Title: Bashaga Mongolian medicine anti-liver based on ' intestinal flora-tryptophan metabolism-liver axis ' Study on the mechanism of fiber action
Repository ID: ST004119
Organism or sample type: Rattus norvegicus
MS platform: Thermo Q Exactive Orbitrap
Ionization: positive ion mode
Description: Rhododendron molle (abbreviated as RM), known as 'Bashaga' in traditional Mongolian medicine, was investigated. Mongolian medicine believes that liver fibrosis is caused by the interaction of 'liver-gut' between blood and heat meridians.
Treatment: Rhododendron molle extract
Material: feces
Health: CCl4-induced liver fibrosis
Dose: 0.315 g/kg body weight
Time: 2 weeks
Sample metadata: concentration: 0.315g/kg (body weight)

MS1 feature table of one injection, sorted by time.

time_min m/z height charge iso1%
3.97 909.4245 1.7e6 - -
3.97 567.1861 1.0e6 - -
3.97 327.2165 1.0e6 - -
3.97 661.2723 6.9e5 - -
3.97 323.2580 6.8e5 - -
3.97 321.1694 3.9e5 - -
4.01 290.2688 2.5e6 - -
4.01 635.3071 2.4e6 1 35
4.01 363.1801 2.3e6 - -
4.01 432.2413 1.8e6 - -
4.01 602.2229 1.7e6 1 54
4.01 262.2377 1.0e6 - -
4.01 411.2355 1.0e6 - -
4.01 239.1278 9.7e5 - -
4.01 279.1227 8.7e5 - -
4.01 203.1066 6.3e5 - -
4.01 221.1172 6.1e5 - -
4.01 563.3553 5.9e5 - -
4.01 657.2888 5.3e5 - -
4.01 305.2473 4.1e5 - -
4.01 433.2574 3.8e5 - -
4.01 433.2201 3.4e5 - -
4.01 479.2992 3.2e5 - -
4.01 419.1700 3.2e5 - -
4.04 414.3070 1.2e6 - -
4.04 110.5221 8.1e5 - -
4.04 385.2375 7.4e5 - -
4.04 485.3266 7.3e5 - -
4.04 607.3122 7.1e5 - -
4.04 442.7115 7.0e5 2 52
4.04 427.2045 4.9e5 - -
4.08 387.2528 2.5e6 1 29
4.08 365.3162 2.1e6 - -
4.08 130.0653 1.1e6 - -
4.08 351.2315 9.5e5 - -
4.08 273.1850 7.4e5 - -
4.08 299.2367 6.5e5 - -
4.08 271.2057 4.6e5 - -
4.08 114.0737 3.1e5 - -
4.08 263.2004 2.8e5 - -
4.08 281.2262 2.5e5 - -
4.11 331.2266 2.0e6 - -
4.11 609.3278 1.7e6 - -
4.11 501.3217 1.5e6 - -
4.11 369.2423 1.4e6 1 23
4.11 447.3104 1.4e6 1 28
4.11 349.2008 1.2e6 - -
4.11 139.1118 1.1e6 - -
4.11 611.3430 1.0e6 1 31
4.11 341.2474 8.7e5 - -
4.11 443.2792 7.2e5 - -
4.11 449.3261 7.1e5 - -
4.11 675.3047 6.8e5 - -
4.11 637.2750 6.1e5 - -
4.11 371.1491 5.9e5 - -
4.11 331.1902 5.4e5 - -
4.11 257.1745 5.2e5 - -
4.11 303.1953 5.1e5 - -
4.11 377.2682 5.1e5 - -
4.11 425.2510 4.8e5 - -
4.11 235.0965 4.5e5 - -
4.11 253.1950 4.4e5 - -
4.11 500.3581 4.3e5 - -
4.11 341.2689 4.0e5 - -
4.11 348.2250 2.9e5 - -
4.15 333.2421 1.9e6 - -
4.15 469.3313 1.7e6 - -
4.15 190.0500 1.6e6 - -
4.15 440.1939 9.4e5 - -
4.15 339.2529 8.9e5 - -
4.15 359.2579 8.1e5 - -
4.15 409.3096 7.2e5 - -
4.15 207.1745 3.6e5 - -
4.19 546.2707 2.5e6 - -
4.19 568.2522 1.4e6 - -
4.19 373.3054 1.0e6 - -
4.19 241.1431 9.8e5 - -
4.19 617.2485 6.1e5 - -
4.19 128.1430 6.0e5 - -
4.19 212.1280 5.5e5 - -
4.19 179.1431 4.8e5 - -
4.19 425.2902 4.2e5 - -
4.22 305.1857 2.4e6 - -
4.22 442.3163 2.2e6 - -
4.22 427.2665 1.8e6 - -
4.22 613.3588 1.7e6 - -
4.22 321.2423 1.1e6 - -
4.22 384.2377 8.7e5 - -
4.22 376.3251 7.6e5 - -
4.22 423.2890 7.0e5 - -
4.22 335.2368 6.7e5 - -
4.22 435.2739 6.6e5 - -
4.22 397.2563 6.6e5 - -
4.22 433.2412 5.2e5 - -
4.22 455.2792 4.9e5 - -
4.22 420.2741 4.5e5 - -
4.22 181.1053 4.2e5 - -
4.22 357.2059 4.0e5 - -
4.26 408.3945 1.9e6 - -
4.26 333.2059 1.4e6 1 20
4.26 403.2477 1.3e6 1 44
4.26 132.0809 8.6e5 - -
4.26 428.2866 4.4e5 - -
4.26 102.5360 3.2e5 - -
4.30 347.2427 1.7e6 - -
4.30 401.1614 1.5e6 - -
4.30 329.2318 1.4e6 - -
4.30 401.2683 1.3e6 - -
4.30 287.2005 1.3e6 - -
4.30 399.2528 9.3e5 - -
4.30 414.3213 6.9e5 - -
4.30 457.2560 5.5e5 - -
4.30 257.1899 5.3e5 - -
4.30 383.2580 4.5e5 - -
4.30 115.9644 3.7e5 - -
4.30 307.2629 3.0e5 - -
4.30 411.2580 2.6e5 - -
4.30 343.2631 2.5e5 - -
4.33 122.0967 2.1e6 - -
4.33 417.2630 1.3e6 1 39
4.33 549.3760 4.3e5 - -
4.33 415.2846 3.7e5 - -
4.33 181.0144 3.5e5 - -
4.33 109.5220 2.7e5 - -
4.33 401.3049 2.6e5 - -
4.33 111.9848 2.5e5 - -
4.33 413.2686 2.2e5 - -
4.33 435.2365 2.1e5 - -
4.37 472.3485 1.6e6 - -
4.37 367.3320 1.2e6 - -
4.37 130.0653 1.1e6 - -
4.37 245.1535 1.1e6 - -
4.37 214.2530 7.4e5 - -
4.37 301.1625 4.3e5 - -
4.37 279.1802 3.5e5 - -
4.37 158.9614 3.4e5 - -
4.37 100.5105 2.7e5 - -
4.37 463.3420 2.2e5 - -
4.37 191.0704 2.1e5 - -
4.37 331.1173 2.1e5 - -
4.40 297.2423 2.5e6 - -
4.40 246.0582 2.0e6 - -
4.40 817.5810 1.4e6 - -
4.40 421.2581 7.7e5 - -
4.40 333.2633 7.3e5 - -
4.40 463.2140 7.2e5 - -
4.40 384.2594 7.1e5 - -
4.40 315.2526 7.1e5 - -
4.40 461.2887 5.5e5 - -
4.40 361.2372 4.5e5 - -
4.40 424.3287 3.4e5 - -
4.40 151.0755 3.1e5 - -
4.40 322.2456 2.8e5 - -
4.40 383.2947 2.7e5 - -
4.40 317.1746 2.5e5 - -
4.40 153.0111 2.4e5 - -
4.40 199.9880 2.4e5 - -
4.40 208.0604 2.3e5 - -
4.40 335.1849 2.1e5 - -
4.44 485.3258 2.3e6 - -
4.44 467.3155 2.0e6 - -
4.44 441.3362 1.7e6 - -
4.44 150.0915 1.2e6 - -
4.44 298.2740 1.1e6 - -
4.44 475.3053 9.2e5 - -
4.44 110.5221 8.7e5 - -
4.44 479.2630 4.4e5 - -
4.44 371.2432 3.5e5 - -
4.44 130.9665 3.0e5 - -
4.44 458.2986 2.4e5 - -
4.44 475.2674 2.3e5 - -
4.44 489.2839 2.2e5 - -
4.47 111.5221 3.4e5 - -
4.47 255.1591 2.9e5 - -
4.47 184.9856 2.4e5 - -
4.51 114.0917 1.3e6 - -
4.51 379.2471 4.3e5 - -
4.51 323.2216 3.5e5 - -
4.55 383.3265 2.5e6 1 37
4.55 456.7674 2.3e6 - -
4.55 331.2265 2.2e6 - -
4.55 415.3206 2.0e6 1 29
4.55 453.2994 1.9e6 1 27
4.55 267.1953 1.9e6 - -
4.55 277.2161 1.6e6 - -
4.55 123.0442 1.6e6 - -
4.55 337.2372 1.5e6 1 18
4.55 475.3418 1.5e6 - -
4.55 353.2309 1.4e6 - -
4.55 761.3941 1.4e6 - -
4.55 349.2371 1.3e6 - -
4.55 412.2356 9.7e5 - -
4.55 135.1169 8.9e5 - -
4.55 461.3260 8.8e5 - -
4.55 407.2940 8.7e5 - -
4.55 447.2721 8.7e5 - -
4.55 486.3287 8.4e5 - -
4.55 385.2735 8.4e5 - -
4.55 505.3146 8.4e5 - -
4.55 433.3314 8.1e5 1 36
